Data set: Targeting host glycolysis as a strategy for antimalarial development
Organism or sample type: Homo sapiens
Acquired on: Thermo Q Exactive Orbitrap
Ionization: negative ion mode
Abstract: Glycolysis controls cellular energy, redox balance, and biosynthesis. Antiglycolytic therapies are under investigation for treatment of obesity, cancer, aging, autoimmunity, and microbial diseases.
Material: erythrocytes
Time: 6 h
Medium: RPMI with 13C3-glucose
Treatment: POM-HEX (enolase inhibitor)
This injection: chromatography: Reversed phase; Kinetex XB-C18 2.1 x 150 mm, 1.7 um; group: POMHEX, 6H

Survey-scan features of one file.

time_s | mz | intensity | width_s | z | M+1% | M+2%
143 | 172.097 | 6.3e3 | 13 | - | - | -
145 | 340.033 | 7.3e3 | 12 | - | - | -
145 | 264.160 | 7.3e3 | 5 | - | - | -
145 | 250.144 | 7.1e3 | 18 | - | - | -
145 | 130.094 | 7.0e3 | 21 | - | - | -
145 | 74.031 | 6.6e3 | 6 | - | - | -
145 | 184.035 | 6.5e3 | 5 | - | - | -
145 | 125.927 | 6.3e3 | 18 | - | - | -
146 | 89.924 | 8.4e3 | 6 | - | - | -
146 | 118.950 | 8.1e3 | 26 | - | - | -
146 | 123.044 | 7.2e3 | 26 | - | - | -
146 | 235.961 | 6.9e3 | 9 | - | - | -
146 | 141.054 | 5.7e3 | 6 | - | - | -
147 | 94.039 | 8.2e3 | 4 | - | - | -
147 | 101.005 | 6.3e3 | 10 | - | - | -
147 | 80.980 | 6.3e3 | 6 | - | - | -
147 | 183.040 | 5.8e3 | 5 | - | - | -
147 | 178.050 | 6.4e3 | 9 | - | - | -
147 | 164.034 | 6.3e3 | 19 | - | - | -
147 | 157.993 | 5.8e3 | 5 | - | - | -
148 | 73.039 | 7.8e3 | 5 | - | - | -
150 | 135.055 | 8.3e3 | 23 | - | - | -
150 | 198.051 | 7.7e3 | 36 | - | - | -
151 | 159.065 | 8.2e3 | 11 | - | - | -
151 | 215.041 | 7.8e3 | 20 | - | - | -
151 | 87.034 | 7.3e3 | 16 | - | - | -
151 | 164.063 | 6.2e3 | 10 | - | - | -
151 | 169.122 | 7.1e3 | 13 | - | - | -
152 | 125.023 | 7.4e3 | 8 | - | - | -
152 | 170.027 | 7.1e3 | 4 | - | - | -
152 | 151.061 | 7.0e3 | 9 | - | - | -
153 | 173.045 | 8.0e3 | 8 | - | - | -
153 | 171.065 | 7.4e3 | 13 | - | - | -
153 | 137.053 | 7.2e3 | 4 | - | - | -
154 | 194.988 | 7.5e3 | 7 | - | - | -
155 | 168.077 | 8.4e3 | 22 | - | - | -
155 | 109.022 | 7.8e3 | 44 | - | - | -
155 | 111.007 | 7.7e3 | 16 | - | - | -
155 | 118.931 | 7.7e3 | 25 | - | - | -
155 | 434.265 | 7.6e3 | 28 | - | - | -
